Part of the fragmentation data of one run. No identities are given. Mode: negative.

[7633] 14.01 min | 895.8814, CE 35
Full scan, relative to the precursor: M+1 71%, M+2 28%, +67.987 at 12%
dominant [> 25 %]: m/z 269.2470,895.8810
intermediate [5–25 %]: m/z 283.2626,849.5698
minor [≤ 5 %]: m/z 136.8695,159.0000,170.9442,172.9183,175.9246,176.8116,178.1064,214.0434,255.2317,297.2787,328.9511,405.2421,632.5344,657.4471,807.7289

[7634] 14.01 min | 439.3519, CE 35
dominant [> 25 %]: m/z 117.8984,166.9233,174.9554,180.8445
intermediate [5–25 %]: m/z 71.0162,85.9506,193.1663,234.9103,308.9431,317.6840,370.1001

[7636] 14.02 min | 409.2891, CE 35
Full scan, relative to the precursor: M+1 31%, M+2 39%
dominant [> 25 %]: m/z 98.0807,136.8546,241.8260,310.9624,355.0439,381.0849,398.6699

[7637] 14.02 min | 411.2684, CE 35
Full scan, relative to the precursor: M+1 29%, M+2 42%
dominant [> 25 %]: m/z 66.9521,78.9183,79.8948,86.0064,114.0781,129.0174,130.9313,149.9968,212.2531

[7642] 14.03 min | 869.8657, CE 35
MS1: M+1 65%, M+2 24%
dominant [> 25 %]: m/z 269.2473,283.2630,869.8654
intermediate [5–25 %]: m/z 114.9088,151.9583,219.1281,255.2313,262.7081,266.9353,413.3633,557.2846,835.0646

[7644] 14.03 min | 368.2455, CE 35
dominant [> 25 %]: m/z 224.0762,253.2590,315.3415,324.0918

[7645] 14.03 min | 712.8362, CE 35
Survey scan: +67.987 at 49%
dominant [> 25 %]: m/z 174.9554,289.2112,297.0489,304.9146,372.8998,423.3136,440.8899,575.7460
intermediate [5–25 %]: m/z 223.2389

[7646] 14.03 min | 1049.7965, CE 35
dominant [> 25 %]: m/z 128.8922,128.9261,136.1801,238.2383,417.7261,600.3467,626.5892,648.8104

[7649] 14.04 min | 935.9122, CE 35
dominant [> 25 %]: m/z 283.2632,935.9120
intermediate [5–25 %]: m/z 134.8661,165.0527,174.9487,181.0896,181.7973,278.8160,283.0978,356.4125,361.0840,388.0650,407.1323,542.2205,646.7769,710.8115,740.3683,809.6284

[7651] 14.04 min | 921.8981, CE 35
dominant [> 25 %]: m/z 742.6088,743.6072,875.7044,921.8971
intermediate [5–25 %]: m/z 149.9595,242.1770,245.1409,283.2630,284.8384,287.1978,307.8270,318.3965,374.1195,435.3281,741.6073,797.8301,834.7531
minor [≤ 5 %]: m/z 113.0257,121.0969

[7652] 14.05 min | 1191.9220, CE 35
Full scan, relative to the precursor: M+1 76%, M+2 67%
dominant [> 25 %]: m/z 1014.8224,1056.8708
intermediate [5–25 %]: m/z 127.9264,152.0753,155.0557,169.0010,176.7845,196.9235,236.0461,408.3297,450.3926,501.6637,504.5288,582.3274,998.7931,1013.8154,1055.8668,1164.1198,1189.0773

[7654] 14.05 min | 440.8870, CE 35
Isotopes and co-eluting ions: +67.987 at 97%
dominant [> 25 %]: m/z 146.9605,174.9552,304.9127
minor [≤ 5 %]: m/z 162.1876

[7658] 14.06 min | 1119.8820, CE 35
dominant [> 25 %]: m/z 941.7809
intermediate [5–25 %]: m/z 264.1763,344.7036,473.7834,572.4499,979.3982,1055.8638
minor [≤ 5 %]: m/z 125.8555,151.1447,176.8482

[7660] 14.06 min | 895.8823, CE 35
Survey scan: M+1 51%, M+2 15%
dominant [> 25 %]: m/z 269.2467,895.8815
intermediate [5–25 %]: m/z 283.2631,610.4296,633.4158,739.3690,780.7346,849.5724,873.3625
minor [≤ 5 %]: m/z 102.9514

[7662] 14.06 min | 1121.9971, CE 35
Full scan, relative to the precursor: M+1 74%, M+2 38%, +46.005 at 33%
dominant [> 25 %]: m/z 941.7786,942.7823,943.7828,1121.9949
intermediate [5–25 %]: m/z 120.0201,177.9499,221.0768,242.2059,264.3007,454.3058,480.0734

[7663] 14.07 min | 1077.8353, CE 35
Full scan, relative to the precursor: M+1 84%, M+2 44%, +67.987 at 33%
dominant [> 25 %]: m/z 941.7803
intermediate [5–25 %]: m/z 107.0923,115.0881,115.9563,165.9867,183.8395,204.0858,435.0329,446.3104,499.8353,717.8724,722.3339,815.3130,879.5504

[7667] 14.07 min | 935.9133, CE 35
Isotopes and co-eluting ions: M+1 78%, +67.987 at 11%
dominant [> 25 %]: m/z 283.2626,284.2658,891.6194
intermediate [5–25 %]: m/z 141.1748,148.9017,226.9825,237.0644,285.2690,371.3294,498.5783,502.0552,581.3491,767.2647

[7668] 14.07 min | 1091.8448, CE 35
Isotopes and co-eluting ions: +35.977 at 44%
dominant [> 25 %]: m/z 113.0075,113.1539,120.0573,172.1682,210.2070,253.8176,320.2133,373.2343,422.2417,520.4686,921.2914

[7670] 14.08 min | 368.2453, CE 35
dominant [> 25 %]: m/z 73.9249,84.0651,199.0461,224.0760,296.0947,324.0916,328.9378

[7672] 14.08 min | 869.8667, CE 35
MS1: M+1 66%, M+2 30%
dominant [> 25 %]: m/z 269.2472,869.8660
intermediate [5–25 %]: m/z 121.9918,200.0905,229.8810,233.2342,241.0814,348.1649,450.5302,572.4206,704.7684,851.9234

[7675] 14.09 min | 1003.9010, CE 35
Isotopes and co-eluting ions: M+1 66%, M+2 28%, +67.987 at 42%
dominant [> 25 %]: m/z 283.2626,935.9125,1003.9004
intermediate [5–25 %]: m/z 114.1454,140.0015,140.0759,225.9929,255.2314,351.2814,366.1606,699.8182,968.8070

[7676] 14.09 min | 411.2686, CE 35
dominant [> 25 %]: m/z 78.9183,149.8606,229.8323,255.0887,300.9642,326.2253,362.3643

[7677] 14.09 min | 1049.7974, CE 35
dominant [> 25 %]: m/z 101.9675,114.8616,115.9751,162.8381,197.9091,275.8652,293.2969,311.7643,349.7089,373.3742,423.0103,429.4195,499.0674,587.9076,598.9326,647.8511

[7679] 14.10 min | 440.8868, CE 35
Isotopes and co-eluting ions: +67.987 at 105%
dominant [> 25 %]: m/z 146.9604,174.9552,304.9124
intermediate [5–25 %]: m/z 68.0358,112.1502,113.9592,199.9490,205.2522,293.1262
minor [≤ 5 %]: m/z 94.1200,259.9607

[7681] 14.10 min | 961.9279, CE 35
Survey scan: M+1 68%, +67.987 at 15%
dominant [> 25 %]: m/z 283.2629,961.9263
intermediate [5–25 %]: m/z 102.0808,114.1360,115.1378,118.9483,127.9500,152.0784,182.8002,187.1763,191.0269,262.9152,343.3161,424.6595,448.8658,461.4576,620.6893,802.4202

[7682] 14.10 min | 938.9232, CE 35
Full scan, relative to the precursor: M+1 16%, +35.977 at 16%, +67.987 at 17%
dominant [> 25 %]: m/z 284.2660,892.6243,938.9227
intermediate [5–25 %]: m/z 144.1043,179.1042,283.2634,285.2700,324.8194,393.3932,433.7756,466.1376,493.1815,505.3815,550.6179,648.9603,649.3585
minor [≤ 5 %]: m/z 117.0710

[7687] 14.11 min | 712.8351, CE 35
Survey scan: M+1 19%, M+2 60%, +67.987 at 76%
dominant [> 25 %]: m/z 174.9562,304.9151,440.8888
intermediate [5–25 %]: m/z 158.9529,182.7958,184.2103,192.8535,203.8909,245.7685,259.1187,456.3268,472.3208,484.3913,485.2587

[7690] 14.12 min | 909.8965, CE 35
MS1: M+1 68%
dominant [> 25 %]: m/z 283.2623,909.8954
minor [≤ 5 %]: m/z 167.0777,171.8740,241.2966,245.1733,287.7828,401.0261,413.7939,442.7770,506.1519,506.3402,532.7225,618.2445,648.9938

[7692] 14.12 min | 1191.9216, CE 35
dominant [> 25 %]: m/z 1014.8220,1056.8654
intermediate [5–25 %]: m/z 126.9452,147.0888,149.0630,171.1323,201.1197,352.9050,462.5220,463.0179,524.7310,587.6758,1015.2791,1055.8652

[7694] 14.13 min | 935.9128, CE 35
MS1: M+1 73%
dominant [> 25 %]: m/z 283.2625,935.9114
intermediate [5–25 %]: m/z 255.2313
minor [≤ 5 %]: m/z 265.2519

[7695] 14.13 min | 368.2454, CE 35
dominant [> 25 %]: m/z 199.0453,207.7729,224.0769,250.0434,296.0974,308.0781,324.0914
intermediate [5–25 %]: m/z 199.9764

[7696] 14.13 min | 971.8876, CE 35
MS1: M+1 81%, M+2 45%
dominant [> 25 %]: m/z 283.2625,935.9116
intermediate [5–25 %]: m/z 102.8652,109.9666,120.1082,137.0232,141.8141,183.1163,326.7704,510.6241,778.3595

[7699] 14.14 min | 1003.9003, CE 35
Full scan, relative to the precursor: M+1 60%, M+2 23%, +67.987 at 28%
dominant [> 25 %]: m/z 283.2628,935.9130,1003.8982
intermediate [5–25 %]: m/z 118.1352,149.1841,151.0711,153.9341,154.8030,183.8875,195.0741,250.2987,255.2313,265.2517,277.2291,345.3978,638.5732,969.2982
minor [≤ 5 %]: m/z 120.0729

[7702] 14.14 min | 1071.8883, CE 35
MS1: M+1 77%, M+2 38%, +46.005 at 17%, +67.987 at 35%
dominant [> 25 %]: m/z 283.2629,935.9133,1003.8992
intermediate [5–25 %]: m/z 108.1438,108.9397,122.0252,125.8691,144.1109,164.9711,195.1784,197.1763,268.8817,301.9732,305.0876,348.6821,431.8626

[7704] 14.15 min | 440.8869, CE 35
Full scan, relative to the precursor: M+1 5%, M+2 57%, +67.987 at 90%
dominant [> 25 %]: m/z 146.9604,174.9552,304.9126
intermediate [5–25 %]: m/z 102.0821,150.9562,154.0647,178.9618,350.3031,369.9269
minor [≤ 5 %]: m/z 126.1052

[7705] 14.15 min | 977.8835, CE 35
dominant [> 25 %]: m/z 283.2630,909.8973,941.7753,977.8822
intermediate [5–25 %]: m/z 205.8888,211.1248,236.0658,245.8472,265.2516,279.0341,334.2572,336.8094,355.3104,361.7229,410.2419,756.8177,784.2679,938.8712,969.8651

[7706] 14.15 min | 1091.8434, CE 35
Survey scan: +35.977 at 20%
dominant [> 25 %]: m/z 239.8321,279.8845,494.4601,734.7203,819.5187

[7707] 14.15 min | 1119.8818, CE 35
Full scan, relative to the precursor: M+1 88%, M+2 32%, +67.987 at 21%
dominant [> 25 %]: m/z 941.7802
intermediate [5–25 %]: m/z 202.9140,301.1100,908.2596,913.1110,1046.9401,1055.8694
minor [≤ 5 %]: m/z 190.0876,247.1753,260.3256

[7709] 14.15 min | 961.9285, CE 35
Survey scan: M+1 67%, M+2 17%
dominant [> 25 %]: m/z 281.2473,961.9272
intermediate [5–25 %]: m/z 279.7733,283.2629,309.2791,374.7133,407.9787,608.4151,725.4174,823.9971
minor [≤ 5 %]: m/z 97.0593,106.0852,322.9763

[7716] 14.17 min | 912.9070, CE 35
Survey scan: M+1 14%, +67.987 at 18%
dominant [> 25 %]: m/z 866.5967,912.9071
intermediate [5–25 %]: m/z 226.7708,227.9287,229.0186,283.2629,284.2663,328.8485,355.8280,513.3754,776.5465

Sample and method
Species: Homo sapiens
Mass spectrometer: Obitrap ID-X Tribrid
Method: HILIC, negative ESI, metabolomics
Material: tibial bone
Decomposition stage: Skeletonised
Clinical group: deceased body donor
Time: 872 days post-mortem
Data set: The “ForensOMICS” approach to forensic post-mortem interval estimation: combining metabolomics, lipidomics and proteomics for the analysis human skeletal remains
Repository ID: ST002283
